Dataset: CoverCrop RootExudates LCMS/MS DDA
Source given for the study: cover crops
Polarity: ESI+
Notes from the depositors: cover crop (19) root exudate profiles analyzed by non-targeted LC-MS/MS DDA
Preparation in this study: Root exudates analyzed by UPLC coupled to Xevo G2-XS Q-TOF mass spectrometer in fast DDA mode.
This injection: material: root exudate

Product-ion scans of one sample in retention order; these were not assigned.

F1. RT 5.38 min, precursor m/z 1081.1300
215.145 21
314.220 20
411.259 20
459.127 10
663.160 9
837.760 14
917.517 9
967.557 13
974.034 34
974.067 37
975.059 17
983.831 13
1072.131 9
1081.115 999

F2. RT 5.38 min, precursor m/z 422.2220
161.062 612
161.133 129
164.073 344
238.100 126
295.148 352
332.224 251
333.206 347
334.217 98
341.161 112
351.214 999
352.221 157
352.232 99
404.246 226
404.259 138

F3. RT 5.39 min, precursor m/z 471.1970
333.080 999
334.076 50
335.097 716
336.097 65
341.160 94
411.194 42
453.218 41
453.235 51
454.223 55
454.280 67

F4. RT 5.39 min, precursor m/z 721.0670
199.182 126
215.142 999
216.148 118
235.082 116
281.090 167
364.732 122
411.267 103
518.808 206
519.306 159
605.197 109
611.385 186
648.133 116
675.329 109
704.407 233

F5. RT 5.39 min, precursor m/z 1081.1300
215.143 18
346.196 17
411.272 18
537.652 16
866.471 22
890.973 17
973.553 16
974.045 49
974.564 17
975.554 22
1039.507 16
1042.486 39
1055.771 24
1081.116 999

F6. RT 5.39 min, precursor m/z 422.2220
107.082 59
161.061 467
164.072 96
238.107 335
239.114 50
295.147 245
333.206 411
334.192 51
334.213 245
350.238 74
351.215 999
352.220 117
404.232 96
404.246 58

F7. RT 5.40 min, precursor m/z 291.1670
79.057 121
91.053 145
93.072 165
99.052 151
105.070 211
107.086 86
119.087 128
131.085 119
133.106 87
135.085 132
149.119 77
245.064 92
246.226 127
274.218 999

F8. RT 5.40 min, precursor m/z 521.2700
105.040 267
182.129 488
329.122 296
329.156 372
355.224 285
359.116 273
422.155 331
440.250 360
486.253 476
493.786 314
498.214 366
503.215 529
504.148 313
504.274 999

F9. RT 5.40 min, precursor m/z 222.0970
192.087 68
206.101 89
207.106 999
208.111 71

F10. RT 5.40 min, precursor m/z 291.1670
81.071 122
91.056 256
119.086 218
129.069 149
131.087 279
135.083 122
135.124 102
147.083 177
147.116 110
149.100 175
161.113 104
246.229 106
274.218 999
274.231 307

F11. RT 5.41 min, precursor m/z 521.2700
183.070 476
185.101 464
291.131 583
296.217 999
323.208 963
339.134 488
341.225 595
393.110 488
404.103 654
419.188 583
440.088 511
445.065 785
461.201 868
490.196 726

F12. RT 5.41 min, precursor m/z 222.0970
206.096 52
207.106 999
208.107 154

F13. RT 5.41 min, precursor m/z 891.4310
261.145 129
457.275 118
457.294 84
458.285 80
668.431 135
752.379 85
760.855 519
761.354 999
761.390 107
761.861 745
762.361 217
762.887 92
804.424 80
859.418 89

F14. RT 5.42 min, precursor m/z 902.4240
457.281 22
598.316 11
600.292 32
601.302 17
626.694 12
702.243 12
706.562 14
773.347 11
792.559 10
828.891 13
870.421 24
870.934 11
871.425 13
902.423 999

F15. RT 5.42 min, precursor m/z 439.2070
100.120 289
125.097 289
148.123 289
149.023 354
163.123 248
271.179 289
278.139 999
315.225 325
379.160 399
381.219 248
421.275 317
422.215 265
422.236 349
422.255 308

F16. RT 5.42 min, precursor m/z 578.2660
122.109 53
146.069 56
180.068 60
229.173 51
235.179 70
247.180 999
248.179 63
269.055 90
319.220 153
458.159 55
516.159 89
525.010 60
546.266 56
560.401 56

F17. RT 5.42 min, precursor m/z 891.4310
261.145 135
457.286 199
458.287 138
667.424 83
687.848 77
760.863 512
761.362 999
761.857 620
762.363 185
762.858 89
817.909 84
818.411 77
882.418 96
891.419 190

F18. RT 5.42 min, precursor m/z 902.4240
457.293 13
593.208 10
600.293 25
601.283 14
674.296 22
771.871 14
792.324 10
825.726 12
828.888 10
856.271 12
870.375 14
870.403 13
870.428 13
902.420 999

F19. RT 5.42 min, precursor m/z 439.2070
119.086 616
123.121 592
133.089 518
145.100 494
149.019 526
207.080 999
228.169 542
278.134 543
338.143 486
352.168 486
368.224 592
395.240 470
421.223 559
428.231 916

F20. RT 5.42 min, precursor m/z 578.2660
138.090 53
187.154 44
235.179 56
247.181 999
248.184 97
269.048 105
293.069 45
352.102 75
401.247 48
402.262 71
450.288 51
475.309 59
546.265 120
560.313 49

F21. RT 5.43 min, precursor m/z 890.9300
457.291 126
458.286 89
687.341 90
751.868 91
760.856 999
760.899 102
761.358 805
761.391 236
761.855 250
761.883 214
770.781 104
803.914 85
817.893 121
886.187 87

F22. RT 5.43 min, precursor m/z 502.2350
109.065 620
120.088 709
130.042 658
161.137 569
249.115 773
251.107 999
270.267 582
288.161 569
338.179 582
378.134 822
450.159 658
485.128 607
485.229 702
485.320 632

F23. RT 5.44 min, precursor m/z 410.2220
161.062 378
183.146 410
187.118 397
197.044 429
231.104 365
294.151 449
310.955 467
310.972 686
328.982 788
349.227 481
349.238 510
364.123 402
392.275 410
410.217 999

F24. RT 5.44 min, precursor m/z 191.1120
91.052 483
91.058 999
105.069 716
107.085 453
109.102 429
117.071 601
121.107 508
129.070 536
131.088 488
135.082 427
143.086 529
147.082 673
148.089 372
149.096 494

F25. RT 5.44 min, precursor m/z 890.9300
293.193 96
457.279 288
667.412 90
694.259 132
713.400 109
760.834 173
760.865 999
761.359 702
761.855 248
761.885 130
762.370 90
808.906 144
832.125 106
882.910 147

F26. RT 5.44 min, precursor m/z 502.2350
114.091 737
231.053 571
256.162 999
264.169 511
268.212 500
285.140 452
286.098 630
335.131 607
347.134 488
390.145 856
415.227 868
422.296 737
472.763 464
485.073 452

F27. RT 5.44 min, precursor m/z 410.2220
110.076 422
122.107 430
125.092 509
156.076 445
207.040 516
215.093 673
237.071 952
310.973 999
328.987 751
335.165 469
364.183 532
392.242 571
392.281 438
410.219 914

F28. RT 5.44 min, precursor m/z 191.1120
77.037 258
79.057 324
91.056 999
105.074 293
119.087 325
131.084 561
133.066 284
135.078 258
135.087 492
143.087 545
147.085 287
151.057 327
161.092 312
161.101 477

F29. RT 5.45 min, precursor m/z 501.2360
125.065 530
142.101 469
194.093 601
222.105 424
232.181 910
261.128 424
311.136 451
333.279 424
349.126 999
403.106 501
439.294 486
472.754 371
483.318 530
484.120 371

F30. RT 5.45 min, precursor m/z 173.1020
91.055 123
105.069 255
115.055 213
116.056 143
119.092 88
128.065 396
129.074 341
129.079 104
131.083 205
131.090 171
143.087 999
144.094 166
156.094 119
158.108 131

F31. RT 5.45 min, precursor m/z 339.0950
161.059 88
267.067 77
303.105 471
304.109 104
306.087 97
321.113 999
322.117 189
322.131 43

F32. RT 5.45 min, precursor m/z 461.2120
122.060 656
128.075 921
136.056 874
138.052 640
145.105 858
205.133 656
265.104 843
302.169 656
327.138 687
417.227 734
441.236 796
443.222 999
443.263 734
444.747 687

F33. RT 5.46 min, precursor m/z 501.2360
155.105 514
156.108 469
167.138 487
170.062 496
233.137 450
267.000 450
305.100 670
311.129 999
327.136 496
339.196 854
414.118 616
416.208 560
447.165 652
457.251 726

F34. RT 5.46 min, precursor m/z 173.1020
91.054 220
105.069 130
115.057 213
116.059 106
116.066 89
119.084 102
119.090 76
128.064 417
129.070 665
131.087 438
142.080 129
143.089 999
145.107 155
158.109 141

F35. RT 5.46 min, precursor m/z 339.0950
161.058 112
303.103 226
303.113 99
306.093 201
321.116 999
322.115 177

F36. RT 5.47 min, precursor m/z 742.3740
406.216 21
438.237 204
439.248 95
439.264 26
440.254 38
710.357 429
711.355 128
711.377 38
742.381 999

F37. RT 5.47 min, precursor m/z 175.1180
91.054 209
91.060 219
105.072 999
115.053 381
116.066 216
117.069 444
118.082 160
119.081 449
119.089 533
131.085 469
131.092 280
133.101 839
145.098 360
145.109 181

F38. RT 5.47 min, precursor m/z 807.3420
204.076 58
448.193 47
490.196 55
613.262 929
614.266 339
645.288 332
646.296 60
652.260 101
653.257 116
684.275 138
692.771 49
775.321 999
776.321 494
807.354 571

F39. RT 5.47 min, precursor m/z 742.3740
438.241 213
439.250 67
440.255 36
710.357 365
711.360 134
711.384 30
742.383 999

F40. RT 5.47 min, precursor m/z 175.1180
79.057 137
91.053 406
91.059 372
105.070 913
115.056 240
117.069 439
118.079 153
119.085 999
120.089 247
129.073 139
131.086 434
131.091 261
133.103 992
145.100 408

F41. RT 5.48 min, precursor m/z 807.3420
492.214 75
522.219 70
613.269 916
614.258 147
614.282 167
645.292 244
646.298 130
652.252 269
653.260 68
775.318 999
775.361 73
776.315 250
776.339 203
807.349 546

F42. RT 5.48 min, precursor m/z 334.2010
80.056 551
146.100 351
160.118 412
176.107 380
190.124 355
191.128 443
210.149 374
232.117 355
235.065 999
250.184 304
274.185 507
289.227 668
316.231 501
317.223 393

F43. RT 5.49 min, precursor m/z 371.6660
94.066 165
122.060 624
136.077 297
136.087 157
157.106 188
160.084 274
164.072 999
215.067 157
247.176 297
247.184 800
248.184 337
248.196 198
313.137 163
330.194 154

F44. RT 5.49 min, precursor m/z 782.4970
247.185 123
328.188 131
385.109 121
441.274 517
441.290 196
455.302 107
505.309 107
526.355 150
554.358 999
555.361 183
614.709 115
639.217 142
752.393 156
782.494 121

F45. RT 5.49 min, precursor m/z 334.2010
96.070 380
119.098 400
148.115 340
159.085 380
177.120 426
178.137 413
190.125 333
204.144 333
205.146 486
277.143 893
278.238 360
288.075 353
289.167 340
289.239 999

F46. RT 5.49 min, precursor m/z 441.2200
167.051 614
167.074 624
212.176 926
220.192 687
256.195 603
268.713 673
327.326 520
340.158 708
351.051 635
370.276 999
395.176 635
401.373 530
423.104 583
423.375 651

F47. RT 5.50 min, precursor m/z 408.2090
140.142 395
209.113 524
219.172 387
247.183 468
254.222 920
288.191 395
333.167 468
333.204 999
347.208 500
390.227 863
390.307 404
391.225 710
391.266 666
408.204 905

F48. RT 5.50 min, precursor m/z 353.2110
81.068 91
100.115 181
161.061 999
163.100 167
191.062 91
191.074 100
193.051 108
222.105 145
247.159 86
279.172 94
292.224 109
295.153 109
315.141 108
335.188 143

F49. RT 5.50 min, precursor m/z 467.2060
137.072 999
141.092 962
156.113 889
175.074 804
176.079 718
282.163 670
282.190 706
304.235 706
315.130 633
327.688 840
351.155 767
369.144 646
405.240 925
447.253 780

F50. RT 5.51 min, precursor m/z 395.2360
81.071 414
114.091 629
131.087 428
154.121 559
172.119 394
172.134 421
189.118 496
207.111 523
224.011 401
257.199 401
292.229 999
302.099 530
377.297 408
378.287 551

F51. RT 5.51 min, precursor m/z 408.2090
95.088 411
100.108 394
145.104 360
171.099 474
220.181 467
231.181 354
296.177 360
327.146 411
328.081 360
333.211 462
334.216 389
390.299 999
391.205 371
391.302 371

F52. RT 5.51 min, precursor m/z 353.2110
106.071 85
155.059 62
161.059 999
183.100 101
191.069 72
213.140 85
225.107 64
253.056 61
255.097 119
265.200 63
289.239 62
292.238 72
295.154 56
353.210 164

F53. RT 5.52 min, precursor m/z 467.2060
86.027 791
93.071 690
169.085 604
185.121 920
216.172 662
228.165 632
289.216 762
337.253 690
350.152 733
353.178 719
379.094 733
396.278 618
409.365 662
450.239 999

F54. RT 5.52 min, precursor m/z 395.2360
93.073 292
94.067 397
98.096 303
120.080 371
137.070 397
144.102 298
161.099 413
173.135 261
184.060 355
190.133 339
270.217 324
283.249 371
377.154 256
395.236 999

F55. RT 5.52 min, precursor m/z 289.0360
83.090 196
105.071 159
106.072 179
107.061 339
119.082 243
129.075 219
159.087 286
162.129 460
172.120 157
189.141 999
190.145 177
207.150 429
271.163 164
275.070 164

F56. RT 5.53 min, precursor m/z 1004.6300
131.068 47
133.087 89
260.100 42
336.200 76
485.282 55
490.370 60
628.181 45
705.440 51
768.281 80
956.462 43
987.594 217
988.112 59
988.603 151
1004.626 999

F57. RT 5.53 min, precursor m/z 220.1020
77.043 115
91.060 263
93.032 58
95.051 176
105.073 127
118.077 66
119.084 130
119.091 99
121.029 999
122.030 62
138.051 66
138.057 84
139.120 74
191.076 72

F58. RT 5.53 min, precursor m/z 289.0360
80.054 319
91.055 281
107.061 307
107.075 231
119.083 446
119.096 303
145.104 338
147.085 311
162.128 353
177.098 265
189.142 999
191.070 317
207.147 234
274.073 315

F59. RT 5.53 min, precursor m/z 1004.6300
133.091 74
658.321 87
705.312 92
727.180 118
812.321 102
829.246 174
916.206 170
968.378 72
987.352 103
987.603 413
987.624 149
988.612 259
995.278 124
1004.627 999

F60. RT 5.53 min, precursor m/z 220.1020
91.051 183
93.036 129
95.045 133
95.053 128
105.041 151
117.078 103
119.087 355
121.027 999
121.035 920
137.064 115
138.058 408
143.074 93
191.080 113
204.086 101

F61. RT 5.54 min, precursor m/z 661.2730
355.124 535
357.146 249
387.151 563
387.167 377
411.688 323
476.182 375
490.199 999
508.205 678
509.219 176
520.205 611
520.231 354
521.211 267
522.222 369
549.403 284

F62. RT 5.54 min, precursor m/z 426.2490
98.097 114
114.091 409
179.111 146
212.176 225
215.127 999
215.138 560
216.134 175
240.200 127
241.144 107
259.158 215
344.248 139
391.210 116
408.301 148
426.245 181

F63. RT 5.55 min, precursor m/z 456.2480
86.095 106
159.118 98
174.102 98
179.170 98
207.060 99
215.058 197
215.139 102
219.156 117
229.158 144
245.091 106
299.038 107
410.268 999
438.262 484
439.226 166

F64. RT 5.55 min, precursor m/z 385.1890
91.054 466
114.093 504
152.078 466
161.059 846
163.039 789
183.112 999
196.177 571
259.097 713
267.245 637
277.222 523
304.095 476
317.164 685
350.219 457
382.345 533

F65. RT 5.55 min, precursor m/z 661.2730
166.090 261
355.133 758
357.146 932
387.153 896
405.128 244
476.176 344
490.188 414
490.207 374
508.211 861
520.213 999
521.202 340
522.217 639
612.296 247
661.264 265

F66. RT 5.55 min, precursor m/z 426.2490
89.058 122
114.091 404
123.082 105
148.122 126
155.131 130
180.140 122
196.170 138
215.127 999
215.137 261
216.138 105
240.192 155
242.117 110
248.946 135
426.255 531

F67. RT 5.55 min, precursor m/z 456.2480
70.070 198
86.101 186
105.074 180
121.034 218
148.124 212
168.110 209
215.143 189
243.135 191
331.251 314
410.270 999
429.081 171
438.253 268
441.294 244
456.247 287

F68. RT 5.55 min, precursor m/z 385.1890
114.088 348
118.063 453
138.091 398
166.133 476
211.117 609
228.978 367
228.991 390
243.165 468
304.095 999
310.159 351
344.199 382
367.223 609
368.256 359
385.184 689

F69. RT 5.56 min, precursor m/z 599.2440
173.137 609
201.172 643
203.177 428
213.112 447
239.176 421
406.148 713
417.328 447
423.364 804
500.863 486
556.355 447
580.254 549
580.268 999
582.252 470
582.312 467

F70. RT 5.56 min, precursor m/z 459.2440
175.080 437
179.080 461
246.165 624
246.177 725
271.168 789
307.188 435
311.146 370
371.193 392
399.230 689
399.248 642
400.244 451
442.268 442
443.221 472
459.238 999

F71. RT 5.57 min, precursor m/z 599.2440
120.083 212
184.077 225
187.146 267
201.162 263
203.177 277
304.052 225
390.234 229
541.152 186
541.173 415
580.264 824
581.248 344
581.350 399
582.312 267
599.245 999

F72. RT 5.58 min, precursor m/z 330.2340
107.091 65
111.986 76
141.010 154
141.016 139
144.046 999
145.049 69
214.166 100
250.258 75
255.024 84
266.242 125
266.256 187
294.247 182
312.255 60
315.086 131

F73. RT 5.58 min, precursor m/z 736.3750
517.093 44
610.073 73
668.382 999
669.385 343
700.386 53
700.415 142
701.414 205

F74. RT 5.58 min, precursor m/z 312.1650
67.058 191
126.128 999
136.076 512
136.083 127
142.124 79
147.046 75
156.089 76
159.081 78
230.116 211
267.026 156
277.241 88
294.238 89
295.031 120
295.150 93

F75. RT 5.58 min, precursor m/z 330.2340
95.090 62
109.103 83
111.984 59
111.989 205
116.052 62
119.083 53
141.012 204
144.045 999
145.046 90
184.010 54
195.060 56
249.081 53
288.127 81
295.153 93

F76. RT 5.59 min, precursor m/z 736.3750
120.088 95
477.764 82
488.696 46
668.379 999
669.388 333
669.411 126
700.393 50
700.419 197
701.421 44
720.201 52
731.384 57

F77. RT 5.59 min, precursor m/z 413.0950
82.071 546
97.069 529
132.084 604
175.156 562
193.115 679
195.066 521
263.179 781
265.212 739
285.097 470
311.186 512
315.164 445
370.176 554
395.075 807
395.305 999

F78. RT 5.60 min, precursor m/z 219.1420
91.058 999
106.070 278
117.070 334
119.084 261
129.070 270
131.087 514
132.089 490
133.104 429
145.097 238
159.115 254
160.126 371
161.134 481
203.139 536
203.149 844

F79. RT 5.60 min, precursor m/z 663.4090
363.148 201
405.082 256
408.234 201
460.211 201
483.205 242
489.190 205
516.262 205
534.263 301
534.282 957
534.300 723
535.287 999
574.282 201
594.683 256
655.269 215

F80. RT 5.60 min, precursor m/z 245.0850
111.037 743
117.068 564
119.082 576
134.068 448
157.108 564
171.119 500
190.119 486
197.059 525
203.086 461
204.103 999
213.094 500
215.080 512
228.141 640
233.062 550

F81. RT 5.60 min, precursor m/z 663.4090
85.032 140
315.011 129
403.740 140
469.186 146
487.248 188
534.291 999
535.303 619
548.212 266
549.397 206
564.097 158
574.271 168
575.302 135
641.316 140
642.471 235

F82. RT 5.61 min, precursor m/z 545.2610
127.058 449
166.090 421
184.078 999
191.107 428
241.063 361
270.122 599
377.132 538
381.302 687
423.317 388
484.249 388
496.254 687
516.277 449
527.178 722
527.326 494

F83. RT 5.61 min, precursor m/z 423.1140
95.084 820
107.089 844
118.074 532
125.104 540
147.119 861
161.129 683
175.150 999
199.098 489
203.179 693
283.249 489
284.229 547
296.120 560
363.190 765
365.202 547

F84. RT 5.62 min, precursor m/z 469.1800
107.085 503
114.092 515
120.082 599
123.124 400
135.082 675
159.120 517
181.120 413
205.120 999
235.116 668
249.149 868
297.181 420
437.233 641
438.249 455
469.174 896

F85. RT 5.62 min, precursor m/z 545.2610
104.115 999
153.062 382
210.156 382
265.236 337
274.092 391
299.159 799
329.165 364
343.253 524
383.286 684
461.351 409
462.332 479
499.157 409
516.283 524
529.129 364

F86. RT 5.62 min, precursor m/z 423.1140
95.085 675
121.101 578
123.115 590
133.104 984
135.120 865
161.137 999
161.147 889
163.146 766
177.165 582
201.159 661
203.190 752
239.181 700
405.194 889
405.242 676

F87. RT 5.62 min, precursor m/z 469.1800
114.097 595
135.081 555
142.091 377
161.138 362
199.156 744
201.162 372
205.121 678
205.130 486
231.148 401
249.146 999
249.156 536
423.247 317
437.233 364
452.324 759

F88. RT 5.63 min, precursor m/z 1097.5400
127.038 44
191.179 43
353.067 65
353.081 56
437.342 440
438.348 138
581.384 999
582.389 262
599.393 77

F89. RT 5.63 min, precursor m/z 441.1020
100.113 86
187.057 146
187.066 93
277.060 325
341.252 93
367.083 131
367.102 101
381.100 84
381.112 139
399.116 999
399.132 225
400.112 125
409.103 873
410.106 117

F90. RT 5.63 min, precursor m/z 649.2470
129.064 148
275.041 137
378.836 150
391.193 999
391.694 559
400.205 210
433.240 132
437.355 180
488.299 152
509.283 194
521.375 148
601.264 136
610.370 163
632.205 134

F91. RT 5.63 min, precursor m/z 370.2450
88.902 173
108.082 442
114.095 290
130.066 190
150.130 999
175.073 243
175.084 224
190.161 698
191.156 262
205.182 339
216.170 183
217.184 587
293.215 205
315.219 223
